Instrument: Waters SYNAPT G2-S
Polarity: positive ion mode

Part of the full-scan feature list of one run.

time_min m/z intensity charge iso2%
1.93 213.122 1.5e4 - -
1.93 255.132 1.3e4 - -
1.93 229.116 9.6e3 - -
1.93 314.157 8.7e3 - -
1.93 367.096 8.4e3 - -
1.93 237.121 7.9e3 - -
1.93 269.109 7.7e3 - -
1.93 222.074 7.3e3 - -
1.93 132.043 6.6e3 - -
1.93 152.106 6.0e3 - -
1.93 299.106 5.4e3 - -
1.93 238.105 5.3e3 - -
1.93 220.095 5.1e3 - -
1.93 116.070 5.0e3 - -
1.93 222.111 4.9e3 - -
1.93 122.026 4.8e3 - -
1.93 227.088 4.2e3 - -
1.93 178.085 4.2e3 - -
1.93 236.126 4.1e3 - -
1.93 250.105 4.0e3 - -
1.93 240.121 4.0e3 - -
1.93 199.093 3.9e3 - -
1.93 239.137 3.4e3 - -
1.93 413.101 3.4e3 - -
1.93 134.095 3.3e3 - -
1.93 225.122 3.2e3 - -
1.93 269.147 3.1e3 - -
1.93 167.117 3.0e3 - -
1.93 216.064 2.9e3 - -
1.93 206.116 2.8e3 - -
1.93 198.111 2.8e3 - -
1.93 230.117 2.8e3 - -
1.93 425.101 2.7e3 - -
1.93 415.117 2.7e3 - -
1.99 181.071 5.7e5 - -
1.99 188.069 2.6e5 - -
1.99 146.059 1.1e5 - -
1.99 151.037 1.1e5 - -
1.99 247.127 8.1e4 - -
1.99 316.172 6.5e4 - -
1.99 118.064 3.9e4 - -
1.99 399.122 3.5e4 1 -
1.99 153.054 2.7e4 - -
1.99 205.095 2.4e4 - -
1.99 255.082 2.2e4 - -
1.99 197.091 1.8e4 - -
1.99 132.101 1.7e4 - -
1.99 190.084 1.5e4 - -
1.99 143.070 1.5e4 - -
1.99 134.059 1.2e4 - -
1.99 195.063 1.1e4 - -
1.99 387.158 1.1e4 - -
1.99 344.203 1.0e4 - -
1.99 567.125 9.7e3 - -
1.99 132.080 9.1e3 - -
1.99 125.058 8.8e3 - -
1.99 209.126 8.6e3 - -
1.99 223.056 7.9e3 - -
1.99 163.037 7.5e3 - -
1.99 133.075 7.0e3 - -
1.99 326.128 6.5e3 - -
1.99 167.068 6.1e3 - -
1.99 160.074 6.0e3 - -
1.99 383.092 5.9e3 - -
1.99 210.111 5.6e3 - -
1.99 281.147 5.1e3 - -
1.99 307.124 5.1e3 - -
1.99 218.080 4.7e3 - -
1.99 111.043 4.3e3 - -
1.99 168.101 4.2e3 - -
1.99 183.112 3.5e3 - -
1.99 293.149 3.5e3 - -
1.99 150.054 3.2e3 - -
1.99 189.100 3.2e3 - -
1.99 385.107 3.2e3 - -
1.99 232.095 3.0e3 - -
1.99 297.091 3.0e3 - -
1.99 161.070 2.9e3 - -
1.99 292.116 2.9e3 - -
1.99 212.127 2.9e3 - -
1.99 267.080 2.9e3 - -
1.99 252.121 2.8e3 - -
1.99 264.121 2.8e3 - -
2.05 211.056 4.1e5 - -
2.05 395.091 2.2e5 - -
2.05 281.111 1.4e5 - -
2.05 162.054 5.7e4 - -
2.05 235.106 5.3e4 - -
2.05 302.193 3.0e4 - -
2.05 166.085 2.5e4 - -
2.05 251.137 2.3e4 - -
2.05 147.043 1.7e4 - -
2.05 219.061 1.1e4 - -
2.05 227.124 1.0e4 - -
2.05 325.123 9.8e3 - -
2.05 194.079 9.2e3 - -
2.05 261.121 7.8e3 - -
2.05 185.079 7.7e3 - -
2.05 197.078 7.5e3 - -
2.05 221.126 6.7e3 - -
2.05 258.110 6.4e3 - -
2.05 338.084 6.2e3 - -
2.05 279.092 5.6e3 - -
2.05 252.083 5.5e3 - -
2.05 236.089 4.9e3 - -
2.05 377.080 4.7e3 - -
2.05 295.162 4.0e3 - -
2.05 384.128 3.6e3 - -
2.05 183.099 3.4e3 - -
2.05 234.111 3.3e3 - -
2.05 328.172 3.1e3 - -
2.05 283.075 3.1e3 - -
2.05 202.084 3.0e3 - -
2.05 246.110 3.0e3 - -
2.05 262.105 3.0e3 - -
2.13 385.143 5.1e4 1 -
2.13 272.090 2.5e4 - -
2.13 391.096 2.4e4 - -
2.13 327.138 1.6e4 - -
2.13 239.087 1.6e4 - -
2.13 365.081 1.4e4 - -
2.13 427.153 1.3e4 - -
2.13 193.048 1.2e4 - -
2.13 429.167 1.1e4 1 -
2.13 241.103 9.8e3 - -
2.13 360.198 9.3e3 - -
2.13 205.083 9.1e3 - -
2.13 352.099 8.7e3 - -
2.13 165.053 8.1e3 - -
2.13 403.153 7.4e3 - -
2.13 297.140 7.3e3 - -
2.13 209.114 6.3e3 - -
2.13 443.148 5.9e3 - -
2.13 425.138 5.8e3 - -
2.13 316.208 5.4e3 - -
2.13 154.085 5.3e3 - -
2.13 379.095 5.2e3 - -
2.13 409.106 4.7e3 - -
2.13 189.051 4.2e3 - -
2.13 207.063 4.2e3 - -
2.13 423.085 4.1e3 - -
2.13 269.097 4.0e3 - -
2.13 407.090 3.6e3 - -
2.13 441.134 3.4e3 - -
2.13 165.090 3.3e3 - -
2.13 119.085 3.3e3 - -
2.13 224.126 3.3e3 - -
2.13 471.178 3.3e3 - -
2.13 191.068 3.2e3 - -
2.13 437.100 3.1e3 - -
2.13 380.094 3.1e3 - -
2.13 231.110 3.1e3 - -
2.13 240.087 2.9e3 - -
2.13 105.069 2.9e3 - -
2.13 181.084 2.8e3 - -
2.13 235.057 2.8e3 - -
2.13 117.069 2.8e3 - -
2.19 197.127 5.0e4 - -
2.19 179.069 4.5e4 - -
2.19 393.075 4.0e4 - -
2.19 381.075 3.1e4 - -
2.19 137.059 2.6e4 - -
2.19 371.164 2.2e4 - -
2.19 199.020 1.5e4 - -
2.19 276.082 1.4e4 - -
2.19 192.064 1.1e4 - -
2.19 254.099 8.4e3 - -
2.19 355.097 8.1e3 - -
2.19 217.096 7.3e3 - -
2.19 205.045 7.1e3 - -
2.19 285.128 6.8e3 - -
2.19 152.069 6.7e3 - -
2.19 175.075 5.9e3 - -
2.19 423.122 5.6e3 - -
2.19 119.048 4.4e3 - -
2.19 369.112 3.9e3 - -
2.19 183.063 3.8e3 - -
2.19 189.089 3.3e3 - -
2.19 135.079 2.8e3 - -
2.19 161.095 2.7e3 - -
2.27 243.132 2.2e4 - -
2.27 401.137 1.9e4 1 -
2.27 220.059 1.6e4 - -
2.27 383.127 1.5e4 - -
2.27 263.137 1.2e4 - -
2.27 263.101 9.7e3 - -
2.27 330.188 8.8e3 - -
2.27 421.106 7.3e3 - -
2.27 323.071 6.5e3 - -
2.27 337.086 5.1e3 - -
2.27 264.084 4.2e3 - -
2.27 174.054 4.0e3 - -
2.27 276.122 3.7e3 - -
2.27 266.137 3.4e3 - -
2.27 284.090 3.4e3 - -
2.27 139.074 3.1e3 - -
2.33 287.098 8.3e5 - -
2.33 118.064 5.6e5 - -
2.33 177.053 5.0e5 1 -
2.33 145.027 2.7e5 1 -
